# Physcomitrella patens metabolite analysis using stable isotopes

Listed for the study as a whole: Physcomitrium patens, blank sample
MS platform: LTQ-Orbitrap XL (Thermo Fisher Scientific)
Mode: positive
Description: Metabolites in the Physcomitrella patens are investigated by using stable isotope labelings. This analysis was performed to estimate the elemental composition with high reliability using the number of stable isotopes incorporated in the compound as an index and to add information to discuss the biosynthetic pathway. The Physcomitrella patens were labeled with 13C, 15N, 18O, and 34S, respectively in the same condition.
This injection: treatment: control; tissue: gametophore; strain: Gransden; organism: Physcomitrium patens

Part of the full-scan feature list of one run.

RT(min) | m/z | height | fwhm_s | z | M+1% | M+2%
20.07 | 694.291 | 3.2e5 | 21 | 1 | 39 | -
20.07 | 408.177 | 2.2e5 | 10 | - | - | -
20.07 | 478.182 | 1.5e5 | 10 | - | - | -
20.07 | 471.184 | 1.3e5 | 11 | 2 | 50 | -
20.09 | 412.181 | 2.8e5 | 23 | 1 | 17 | -
20.09 | 294.097 | 2.7e5 | 13 | - | - | -
20.12 | 346.132 | 3.0e5 | 18 | - | - | -
20.12 | 377.144 | 2.8e5 | 24 | 1 | 18 | -
20.12 | 451.181 | 1.5e5 | 10 | - | - | -
20.15 | 392.182 | 8.9e5 | 8 | 1 | 20 | -
20.15 | 363.165 | 8.0e5 | 8 | 1 | 17 | -
20.15 | 712.301 | 5.2e5 | 13 | 1 | 31 | 8
20.15 | 398.202 | 3.7e5 | 8 | 1 | 17 | -
20.15 | 763.330 | 3.1e5 | 11 | 1 | 45 | 7
20.17 | 381.176 | 4.9e5 | 11 | 1 | 21 | -
20.17 | 232.118 | 3.5e5 | 10 | 1 | 11 | -
20.17 | 273.213 | 2.1e5 | 10 | - | - | -
20.17 | 381.118 | 1.7e5 | 11 | - | - | -
20.17 | 586.715 | 1.4e5 | 6 | 2 | 64 | -
20.20 | 434.166 | 4.3e5 | 11 | 1 | 20 | -
20.20 | 399.129 | 2.3e5 | 11 | 1 | 21 | -
20.23 | 309.108 | 5.8e5 | 10 | 1 | 10 | -
20.23 | 147.044 | 5.0e5 | 16 | 1 | 9 | -
20.23 | 722.303 | 1.6e5 | 11 | 1 | 40 | -
20.23 | 411.092 | 1.4e5 | 15 | - | - | -
20.25 | 340.160 | 1.9e5 | 10 | - | - | -
20.28 | 382.169 | 3.9e5 | 11 | 1 | 14 | 80
20.28 | 670.280 | 3.0e5 | 10 | - | - | -
20.28 | 664.235 | 2.1e5 | 7 | 1 | 36 | -
20.28 | 704.287 | 1.7e5 | 7 | - | - | -
20.28 | 861.316 | 1.4e5 | 8 | - | - | -
20.28 | 382.144 | 1.4e5 | 5 | - | - | -
20.31 | 161.117 | 8.9e5 | 10 | 1 | 9 | -
20.31 | 340.197 | 6.0e5 | 10 | 1 | 15 | -
20.31 | 143.107 | 5.2e5 | 10 | 1 | 9 | -
20.31 | 704.324 | 4.5e5 | 6 | 1 | 35 | -
20.31 | 323.170 | 2.9e5 | 10 | 1 | 19 | -
20.31 | 391.160 | 2.7e5 | 11 | 1 | 13 | -
20.31 | 460.172 | 2.1e5 | 10 | 1 | 22 | -
20.31 | 798.257 | 1.7e5 | 8 | 1 | 40 | -
20.31 | 645.333 | 1.6e5 | 6 | - | - | -
20.31 | 332.218 | 1.3e5 | 8 | - | - | -
20.34 | 781.278 | 3.2e5 | 8 | 1 | 37 | -
20.34 | 391.532 | 3.1e5 | 8 | 3 | 59 | -
20.34 | 434.129 | 2.6e5 | 13 | 1 | 15 | -
20.34 | 399.092 | 2.5e5 | 13 | - | - | -
20.34 | 476.307 | 2.3e5 | 8 | 1 | 21 | -
20.34 | 382.149 | 1.6e5 | 13 | - | - | -
20.34 | 158.118 | 1.4e5 | 15 | - | - | -
20.36 | 280.121 | 8.9e5 | 8 | 1 | 12 | -
20.36 | 152.071 | 2.4e5 | 10 | - | - | -
20.36 | 683.256 | 1.8e5 | 18 | - | - | -
20.36 | 401.108 | 1.7e5 | 8 | 1 | 23 | -
20.36 | 425.108 | 1.4e5 | 11 | 1 | 24 | -
20.36 | 169.076 | 1.3e5 | 8 | - | - | -
20.39 | 491.212 | 5.8e5 | 12 | 1 | 22 | -
20.39 | 667.261 | 4.3e5 | 28 | - | - | -
20.39 | 225.149 | 3.0e5 | 15 | 1 | 13 | -
20.39 | 738.281 | 1.6e5 | 15 | 1 | 40 | -
20.39 | 596.328 | 1.6e5 | 29 | - | - | -
20.39 | 615.230 | 1.5e5 | 10 | - | - | -
20.42 | 147.138 | 8.3e5 | 6 | - | - | -
20.42 | 290.160 | 5.8e5 | 10 | 1 | 17 | -
20.42 | 450.187 | 4.6e5 | 12 | 1 | 19 | -
20.42 | 129.127 | 3.2e5 | 7 | - | - | -
20.42 | 508.239 | 2.5e5 | 17 | 1 | 23 | -
20.47 | 337.092 | 2.8e5 | 12 | 1 | 20 | -
20.47 | 262.129 | 2.6e5 | 10 | 1 | 15 | -
20.47 | 808.277 | 2.1e5 | 7 | - | - | -
20.47 | 355.102 | 1.5e5 | 12 | - | - | -
20.51 | 326.217 | 5.3e5 | 11 | 1 | 18 | -
20.51 | 617.374 | 4.8e5 | 7 | 1 | 28 | -
20.51 | 473.202 | 4.6e5 | 12 | 1 | 24 | -
20.51 | 681.297 | 2.8e5 | 9 | 1 | 28 | -
20.51 | 885.334 | 2.3e5 | 30 | 1 | 48 | 12
20.51 | 762.245 | 2.2e5 | 9 | 1 | 35 | -
20.51 | 111.117 | 2.1e5 | 11 | - | - | -
20.51 | 415.233 | 2.1e5 | 9 | - | - | -
20.51 | 698.323 | 2.0e5 | 9 | 1 | 35 | -
20.53 | 365.126 | 1.6e5 | 9 | - | - | -
20.53 | 482.223 | 1.4e5 | 16 | - | - | -
20.56 | 419.175 | 2.4e5 | 11 | - | - | -
20.56 | 668.265 | 1.5e5 | 28 | - | - | -
20.60 | 406.161 | 3.0e5 | 11 | 1 | 19 | -
20.60 | 474.161 | 2.8e5 | 11 | 1 | 21 | -
20.60 | 560.247 | 2.0e5 | 28 | - | - | -
20.60 | 844.307 | 1.9e5 | 12 | 1 | 45 | -
20.60 | 473.192 | 1.6e5 | 9 | - | - | -
20.63 | 191.070 | 2.6e5 | 12 | 1 | 12 | -
20.63 | 348.192 | 2.3e5 | 9 | 1 | 17 | -
20.63 | 429.187 | 1.8e5 | 7 | 1 | 21 | -
20.63 | 613.214 | 1.7e5 | 11 | 1 | 29 | -
20.63 | 736.319 | 1.6e5 | 12 | 1 | 49 | -
20.65 | 346.132 | 8.5e5 | 14 | 1 | 16 | -
20.65 | 637.251 | 3.2e5 | 44 | 1 | 30 | -
20.68 | 279.170 | 4.3e5 | 9 | - | - | -
20.68 | 436.154 | 2.2e5 | 7 | - | - | -
20.68 | 764.314 | 2.1e5 | 15 | 1 | 50 | -
20.68 | 404.155 | 1.3e5 | 10 | 1 | 14 | -
20.71 | 653.282 | 6.4e5 | 19 | 1 | 36 | 6
20.71 | 763.330 | 2.1e5 | 9 | 1 | 35 | 50
20.71 | 352.233 | 1.4e5 | 7 | - | - | -
20.71 | 324.202 | 1.3e5 | 9 | - | - | -
20.74 | 307.175 | 4.8e5 | 9 | 1 | 14 | -
20.74 | 145.122 | 2.3e5 | 9 | - | - | -
20.77 | 350.207 | 6.8e5 | 10 | 1 | 20 | -
20.77 | 392.182 | 3.5e5 | 12 | 1 | 22 | -
20.77 | 424.181 | 3.4e5 | 10 | 1 | 23 | -
20.77 | 389.144 | 3.2e5 | 12 | 1 | 22 | -
20.80 | 492.244 | 6.7e5 | 8 | 1 | 22 | -
20.80 | 287.227 | 5.2e5 | 10 | - | - | -
20.80 | 439.196 | 5.1e5 | 8 | 1 | 22 | -
20.80 | 287.239 | 4.1e5 | 10 | 1 | 19 | -
20.80 | 287.225 | 4.0e5 | 8 | - | - | -
20.80 | 287.241 | 3.6e5 | 5 | 1 | 22 | -
20.80 | 287.222 | 2.8e5 | 9 | 1 | 14 | -
20.80 | 479.250 | 2.6e5 | 7 | - | - | -
20.80 | 191.143 | 2.4e5 | 8 | 1 | 17 | -
20.80 | 766.330 | 1.7e5 | 7 | 1 | 47 | -
20.80 | 421.186 | 1.7e5 | 8 | 1 | 27 | -
20.80 | 520.333 | 1.7e5 | 8 | - | - | -
20.82 | 411.092 | 7.7e5 | 12 | 1 | 19 | -
20.82 | 288.231 | 4.4e5 | 10 | - | - | -
20.82 | 573.459 | 3.6e5 | 7 | 1 | 24 | -
20.82 | 639.266 | 2.3e5 | 10 | 1 | 43 | -
20.82 | 930.318 | 1.6e5 | 10 | - | - | -
20.85 | 287.220 | 2.5e5 | 12 | 1 | 16 | -
20.85 | 287.245 | 2.3e5 | 7 | 1 | 14 | -
20.85 | 287.247 | 2.3e5 | 12 | 1 | 14 | -
20.85 | 724.321 | 1.8e5 | 9 | - | - | -
20.85 | 354.638 | 1.5e5 | 9 | - | - | -
20.88 | 231.050 | 7.7e5 | 19 | 1 | 9 | -
20.88 | 785.344 | 5.5e5 | 9 | 1 | 31 | -
20.88 | 305.123 | 5.1e5 | 11 | 1 | 13 | -
20.88 | 235.133 | 2.6e5 | 9 | - | - | -
20.88 | 715.302 | 2.6e5 | 9 | - | - | -
20.88 | 645.260 | 2.4e5 | 7 | - | - | -
20.88 | 287.113 | 2.1e5 | 11 | - | - | -
20.88 | 910.385 | 2.1e5 | 11 | 1 | 49 | -
20.88 | 127.039 | 2.1e5 | 12 | - | - | -
20.88 | 822.303 | 1.9e5 | 9 | 1 | 39 | -
20.88 | 321.133 | 1.6e5 | 11 | - | - | -
20.88 | 805.277 | 1.6e5 | 7 | 1 | 40 | -
20.88 | 732.329 | 1.5e5 | 9 | 1 | 34 | -
20.88 | 662.287 | 1.4e5 | 9 | - | - | -
20.91 | 621.256 | 8.5e5 | 11 | 1 | 33 | 5
20.91 | 339.144 | 4.0e5 | 19 | 1 | 17 | -
20.91 | 615.230 | 2.7e5 | 11 | 1 | 37 | -
20.91 | 802.371 | 1.9e5 | 9 | 1 | 44 | -
20.91 | 438.233 | 1.5e5 | 16 | 1 | 16 | -
20.94 | 552.229 | 1.4e5 | 12 | - | - | -
20.97 | 307.175 | 4.4e5 | 7 | 1 | 16 | -
20.97 | 828.276 | 4.3e5 | 37 | - | - | -
20.97 | 262.129 | 3.5e5 | 11 | - | - | -
20.97 | 726.281 | 2.6e5 | 9 | 1 | 43 | -
20.97 | 145.122 | 2.1e5 | 9 | - | - | -
20.97 | 682.255 | 1.5e5 | 7 | - | - | -
20.97 | 560.202 | 1.3e5 | 7 | - | - | -
21.00 | 390.202 | 1.8e5 | 9 | - | - | -
21.00 | 766.330 | 1.3e5 | 9 | - | - | -
21.03 | 664.298 | 4.9e5 | 7 | 1 | 37 | -
21.03 | 302.207 | 1.3e5 | 7 | - | - | -
21.06 | 623.235 | 2.4e5 | 8 | 1 | 36 | -
21.06 | 475.175 | 2.3e5 | 14 | - | - | -
21.06 | 752.297 | 2.2e5 | 12 | 1 | 39 | -
21.06 | 145.050 | 1.8e5 | 16 | - | - | -
21.09 | 466.182 | 7.1e5 | 10 | 1 | 21 | -
21.09 | 497.114 | 5.6e5 | 12 | 1 | 20 | -
21.09 | 326.181 | 2.4e5 | 10 | 1 | 13 | -
21.09 | 424.668 | 2.3e5 | 10 | 2 | 44 | -
21.09 | 591.156 | 2.3e5 | 10 | 1 | 23 | -
21.09 | 735.271 | 1.8e5 | 12 | 1 | 37 | -
21.09 | 388.160 | 1.4e5 | 12 | 1 | 22 | -
21.11 | 235.180 | 3.9e5 | 28 | - | - | -
21.11 | 147.102 | 3.1e5 | 8 | - | - | -
21.11 | 772.286 | 2.5e5 | 14 | 1 | 49 | -
21.11 | 309.154 | 2.2e5 | 8 | - | - | -
21.11 | 557.694 | 2.2e5 | 9 | 2 | 45 | -
21.11 | 651.250 | 1.6e5 | 8 | - | - | -
21.14 | 393.141 | 8.0e5 | 9 | 1 | 16 | -
21.14 | 386.647 | 6.3e5 | 14 | 2 | 39 | -
21.14 | 404.155 | 4.9e5 | 11 | 1 | 21 | 10
21.14 | 351.108 | 3.9e5 | 9 | 1 | 18 | -
21.14 | 524.234 | 3.0e5 | 9 | 1 | 21 | -
21.14 | 643.245 | 2.3e5 | 9 | 1 | 38 | -
21.14 | 660.271 | 2.3e5 | 9 | 1 | 27 | -
21.14 | 425.108 | 1.7e5 | 11 | 1 | 24 | -
21.14 | 338.171 | 1.6e5 | 9 | - | - | -
21.17 | 279.170 | 6.2e5 | 11 | 1 | 22 | -
21.17 | 393.170 | 4.6e5 | 8 | 1 | 15 | -
21.17 | 480.208 | 3.8e5 | 11 | 1 | 20 | -
21.17 | 460.145 | 3.5e5 | 11 | 1 | 18 | -
21.17 | 754.275 | 1.4e5 | 11 | - | - | -
21.20 | 409.164 | 3.6e5 | 9 | - | - | -
21.20 | 445.171 | 3.0e5 | 11 | 1 | 22 | -
21.20 | 463.181 | 2.2e5 | 11 | 1 | 19 | -
21.20 | 427.160 | 1.4e5 | 11 | 1 | 20 | -
21.20 | 522.182 | 1.4e5 | 9 | - | - | -
21.24 | 609.256 | 5.3e5 | 9 | 1 | 30 | -
21.24 | 797.324 | 4.0e5 | 14 | 1 | 31 | -
21.24 | 483.180 | 2.8e5 | 9 | 2 | 48 | -
21.24 | 412.218 | 2.4e5 | 7 | - | - | -
21.24 | 564.359 | 1.6e5 | 7 | - | - | -
21.24 | 536.343 | 1.3e5 | 7 | - | - | -
21.27 | 667.261 | 5.4e5 | 28 | - | - | -
21.27 | 311.097 | 4.9e5 | 9 | - | - | -
21.27 | 293.087 | 4.8e5 | 9 | - | - | -
21.27 | 275.076 | 2.8e5 | 7 | - | - | -
21.27 | 189.127 | 2.0e5 | 9 | - | - | -
21.27 | 455.191 | 1.5e5 | 9 | - | - | -
21.30 | 490.228 | 3.2e5 | 9 | - | - | -
21.30 | 434.192 | 1.5e5 | 9 | - | - | -
21.33 | 528.198 | 3.3e5 | 17 | 1 | 43 | -
21.35 | 287.189 | 7.5e5 | 14 | - | - | -
21.35 | 287.284 | 7.1e5 | 6 | 2 | 21 | -
21.35 | 287.182 | 6.6e5 | 12 | - | - | -
21.35 | 287.192 | 6.3e5 | 14 | 1 | 21 | -
21.35 | 622.259 | 5.8e5 | 8 | - | - | -
21.35 | 287.323 | 5.7e5 | 12 | - | - | -
21.35 | 287.141 | 5.6e5 | 4 | 3 | 31 | -
21.35 | 287.325 | 5.4e5 | 8 | - | - | -
21.35 | 287.180 | 4.9e5 | 14 | - | - | -
21.35 | 287.336 | 4.3e5 | 6 | 2 | 22 | -
21.35 | 198.216 | 4.1e5 | 11 | - | - | -
21.35 | 188.621 | 4.0e5 | 14 | - | - | -
21.35 | 188.625 | 3.7e5 | 14 | - | - | -
21.35 | 188.617 | 3.6e5 | 14 | - | - | -
21.35 | 287.127 | 3.5e5 | 7 | - | - | -
21.35 | 132.102 | 3.2e5 | 11 | - | - | -
21.35 | 188.637 | 3.2e5 | 16 | - | - | -
21.35 | 287.113 | 3.2e5 | 11 | 3 | 81 | -
21.35 | 287.148 | 3.2e5 | 11 | 3 | 40 | -
21.35 | 188.613 | 3.1e5 | 14 | - | - | -
21.35 | 188.641 | 3.1e5 | 14 | - | - | -
21.35 | 188.645 | 3.0e5 | 14 | - | - | -
21.35 | 287.138 | 2.9e5 | 9 | 3 | 59 | -
21.35 | 287.393 | 2.8e5 | 6 | 3 | 63 | -
21.35 | 188.609 | 2.8e5 | 14 | - | - | -
21.35 | 188.649 | 2.7e5 | 14 | - | - | -
21.35 | 188.605 | 2.6e5 | 12 | - | - | -
21.35 | 188.653 | 2.3e5 | 14 | - | - | -
21.35 | 578.607 | 2.0e5 | 16 | - | - | -
21.35 | 188.657 | 2.0e5 | 12 | - | - | -
21.35 | 578.476 | 1.9e5 | 9 | - | - | -
21.35 | 578.590 | 1.9e5 | 13 | - | - | -
21.35 | 287.709 | 1.8e5 | 12 | - | - | -
21.35 | 188.597 | 1.7e5 | 14 | - | - | -
21.35 | 506.260 | 1.7e5 | 14 | - | - | -
21.35 | 188.661 | 1.7e5 | 12 | - | - | -
21.35 | 317.149 | 1.6e5 | 7 | - | - | -
21.35 | 196.097 | 1.6e5 | 11 | - | - | -
21.35 | 636.454 | 1.5e5 | 14 | - | - | -
21.35 | 578.489 | 1.5e5 | 16 | - | - | -
21.35 | 287.869 | 1.4e5 | 11 | 3 | 86 | -
21.35 | 286.928 | 1.4e5 | 9 | - | - | -
21.35 | 287.535 | 1.4e5 | 12 | - | - | -
21.37 | 287.798 | 3.9e5 | 14 | - | - | -
21.37 | 288.215 | 3.3e5 | 7 | - | - | -
21.37 | 188.629 | 3.2e5 | 16 | - | - | -
21.37 | 286.668 | 2.8e5 | 14 | 3 | 37 | -
21.37 | 198.213 | 2.1e5 | 6 | - | - | -
21.37 | 130.086 | 1.8e5 | 12 | - | - | -
21.37 | 286.106 | 1.7e5 | 11 | - | - | -
21.37 | 472.679 | 1.6e5 | 17 | - | - | -
21.37 | 287.529 | 1.5e5 | 12 | 3 | 55 | -
21.37 | 286.938 | 1.4e5 | 7 | - | - | -
21.40 | 287.196 | 8.2e5 | 12 | 1 | 15 | -
21.40 | 309.191 | 3.1e5 | 8 | - | - | -
21.40 | 188.634 | 2.3e5 | 16 | - | - | -
21.40 | 578.550 | 1.9e5 | 9 | - | - | -
21.40 | 578.562 | 1.6e5 | 16 | - | - | -
21.40 | 288.366 | 1.6e5 | 12 | - | - | -
21.40 | 287.526 | 1.6e5 | 14 | 3 | 55 | -
21.40 | 287.609 | 1.5e5 | 11 | - | - | -
21.40 | 287.592 | 1.5e5 | 9 | - | - | -
21.40 | 228.159 | 1.5e5 | 9 | - | - | -
21.40 | 287.816 | 1.4e5 | 12 | - | - | -
21.40 | 573.439 | 1.4e5 | 9 | - | - | -
21.40 | 578.403 | 1.4e5 | 13 | - | - | -
21.43 | 287.287 | 6.4e5 | 8 | - | - | -
21.43 | 288.245 | 5.6e5 | 16 | - | - | -
21.43 | 409.170 | 5.5e5 | 9 | 1 | 19 | -
21.43 | 188.632 | 3.0e5 | 21 | - | - | -
21.43 | 373.149 | 2.5e5 | 11 | - | - | -
21.43 | 288.213 | 2.4e5 | 9 | - | - | -
21.43 | 578.430 | 1.8e5 | 12 | - | - | -
21.43 | 188.601 | 1.7e5 | 14 | - | - | -
21.43 | 578.455 | 1.5e5 | 11 | - | - | -
21.43 | 147.138 | 1.5e5 | 6 | - | - | -
21.43 | 287.547 | 1.4e5 | 9 | - | - | -
21.43 | 287.521 | 1.4e5 | 6 | - | - | -
21.43 | 288.269 | 1.3e5 | 9 | - | - | -
21.43 | 287.760 | 1.3e5 | 9 | - | - | -
21.45 | 287.177 | 5.6e5 | 8 | 1 | 13 | -
21.45 | 287.291 | 4.5e5 | 12 | - | - | -
21.45 | 287.304 | 3.9e5 | 12 | 3 | 29 | -
21.45 | 578.286 | 1.4e5 | 6 | - | - | -
21.45 | 529.228 | 1.4e5 | 12 | - | - | -
21.48 | 198.219 | 2.7e5 | 13 | - | - | -
21.48 | 287.116 | 2.0e5 | 12 | 2 | 37 | -
21.48 | 623.270 | 1.8e5 | 16 | - | - | -
21.48 | 287.132 | 1.6e5 | 6 | 3 | 81 | -
21.48 | 318.181 | 1.3e5 | 8 | - | - | -
21.48 | 287.343 | 1.3e5 | 6 | - | - | -
21.50 | 635.271 | 3.9e5 | 11 | 1 | 37 | -
21.50 | 682.328 | 2.2e5 | 15 | - | - | -
21.50 | 370.059 | 2.1e5 | 6 | - | - | -
21.53 | 637.251 | 2.8e5 | 11 | - | - | -
21.53 | 411.140 | 2.2e5 | 10 | - | - | -
21.53 | 434.192 | 1.5e5 | 8 | - | - | -
21.56 | 810.256 | 1.8e5 | 7 | - | - | -
21.56 | 1023.461 | 1.5e5 | 10 | - | - | -
21.59 | 352.160 | 7.3e5 | 11 | 1 | 16 | -
21.59 | 649.251 | 4.9e5 | 9 | 1 | 38 | -
21.59 | 207.138 | 3.8e5 | 11 | - | - | -
21.59 | 473.202 | 3.4e5 | 9 | - | - | -
21.59 | 797.287 | 3.0e5 | 9 | 1 | 49 | -
21.59 | 962.423 | 2.9e5 | 7 | - | - | -
21.59 | 437.181 | 2.5e5 | 9 | - | - | -
21.59 | 583.187 | 2.1e5 | 9 | - | - | -
21.59 | 317.123 | 2.0e5 | 9 | - | - | -
21.59 | 609.166 | 1.7e5 | 11 | 1 | 30 | -
21.59 | 818.262 | 1.7e5 | 9 | - | - | -
21.59 | 518.260 | 1.3e5 | 7 | - | - | -
21.62 | 531.223 | 4.8e5 | 9 | 1 | 29 | -
21.62 | 694.255 | 3.6e5 | 9 | - | - | -
21.62 | 472.218 | 2.1e5 | 7 | - | - | -
21.62 | 232.118 | 1.9e5 | 9 | - | - | -
21.65 | 515.124 | 5.3e5 | 11 | 1 | 22 | -
21.65 | 357.082 | 3.0e5 | 13 | - | - | -
21.65 | 344.254 | 2.8e5 | 9 | 1 | 14 | -
21.65 | 883.205 | 2.0e5 | 13 | 2 | 78 | -
21.65 | 339.071 | 1.9e5 | 9 | - | - | -
21.65 | 418.134 | 1.8e5 | 17 | - | - | -
21.65 | 235.079 | 1.5e5 | 11 | - | - | -
21.65 | 402.140 | 1.5e5 | 13 | - | - | -
21.68 | 538.140 | 8.6e5 | 11 | 1 | 26 | -
21.68 | 745.167 | 8.3e5 | 9 | 1 | 28 | -
21.68 | 388.160 | 8.2e5 | 13 | 1 | 16 | -
21.68 | 443.082 | 7.9e5 | 9 | 1 | 16 | -
21.68 | 289.071 | 6.0e5 | 13 | 1 | 18 | -
21.68 | 839.209 | 5.6e5 | 9 | 1 | 40 | -
21.68 | 555.135 | 5.5e5 | 13 | 1 | 28 | -
21.68 | 231.050 | 5.2e5 | 13 | 1 | 9 | -
21.68 | 1044.320 | 4.7e5 | 13 | 1 | 53 | 19
21.68 | 249.061 | 4.4e5 | 14 | - | - | -
21.68 | 1369.389 | 4.3e5 | 9 | 1 | 76 | 32
21.68 | 307.081 | 3.8e5 | 13 | 1 | 16 | -
21.68 | 727.156 | 3.4e5 | 9 | 1 | 31 | -
21.68 | 290.087 | 2.7e5 | 13 | - | - | -
21.68 | 213.039 | 2.6e5 | 13 | - | - | -
21.68 | 537.124 | 2.3e5 | 13 | - | - | -
21.68 | 667.187 | 2.1e5 | 11 | 1 | 30 | -
21.68 | 127.039 | 2.0e5 | 16 | - | - | -
21.68 | 608.182 | 1.9e5 | 9 | - | - | -
21.68 | 360.121 | 1.9e5 | 9 | 1 | 32 | -
21.68 | 203.070 | 1.8e5 | 14 | - | - | -
21.68 | 1054.253 | 1.7e5 | 11 | 2 | 87 | -
21.68 | 185.060 | 1.6e5 | 13 | - | - | -
21.68 | 360.137 | 1.3e5 | 14 | - | - | -
21.71 | 543.280 | 3.6e5 | 9 | 1 | 28 | -
21.71 | 712.157 | 2.8e5 | 9 | 2 | 50 | -
21.71 | 381.058 | 2.8e5 | 17 | 1 | 17 | -
21.71 | 189.039 | 1.6e5 | 13 | - | - | -
21.71 | 1080.376 | 1.5e5 | 9 | 1 | 56 | -
21.74 | 276.144 | 3.6e5 | 10 | 1 | 17 | -
21.74 | 944.819 | 2.6e5 | 9 | 2 | 112 | -
21.74 | 332.197 | 2.3e5 | 9 | - | - | -
21.74 | 418.244 | 2.0e5 | 12 | - | - | -
21.74 | 597.312 | 1.4e5 | 29 | 1 | 38 | -
21.74 | 210.149 | 1.3e5 | 7 | - | - | -
21.74 | 371.206 | 1.3e5 | 9 | - | - | -
21.74 | 541.110 | 1.3e5 | 14 | 2 | 67 | -
21.77 | 773.771 | 4.3e5 | 9 | 2 | 103 | -
21.77 | 229.118 | 4.2e5 | 8 | - | - | -
21.77 | 438.048 | 2.0e5 | 15 | - | - | -
21.77 | 739.117 | 1.7e5 | 19 | 1 | 39 | -
21.77 | 357.215 | 1.4e5 | 8 | - | - | -
21.79 | 862.344 | 7.5e5 | 8 | 1 | 35 | -
21.79 | 288.144 | 6.3e5 | 15 | 1 | 15 | -
21.79 | 549.697 | 2.6e5 | 13 | 2 | 49 | -
21.79 | 346.220 | 2.5e5 | 6 | - | - | -
21.79 | 1023.461 | 1.5e5 | 6 | 1 | 61 | -
21.82 | 623.271 | 2.6e5 | 10 | - | - | -
21.82 | 579.301 | 1.9e5 | 8 | 1 | 32 | -
21.82 | 378.202 | 1.4e5 | 10 | - | - | -
21.82 | 593.261 | 1.3e5 | 20 | 1 | 34 | -
21.84 | 557.694 | 2.2e5 | 6 | 2 | 42 | -
21.84 | 844.307 | 1.4e5 | 13 | 1 | 36 | -
21.87 | 386.647 | 6.3e5 | 15 | 2 | 36 | -
21.90 | 170.118 | 6.2e5 | 8 | 1 | 9 | -
21.90 | 828.276 | 4.4e5 | 24 | 1 | 41 | -
21.90 | 436.181 | 4.3e5 | 9 | 1 | 19 | -
21.90 | 401.144 | 3.0e5 | 9 | 1 | 19 | -
21.90 | 233.186 | 2.9e5 | 9 | 1 | 12 | -
21.90 | 756.291 | 1.4e5 | 22 | 1 | 40 | -
21.90 | 368.155 | 1.4e5 | 10 | - | - | -
21.90 | 441.187 | 1.3e5 | 9 | 1 | 24 | -
21.93 | 724.265 | 1.9e5 | 9 | 1 | 40 | -
21.93 | 639.266 | 1.6e5 | 24 | 1 | 38 | -
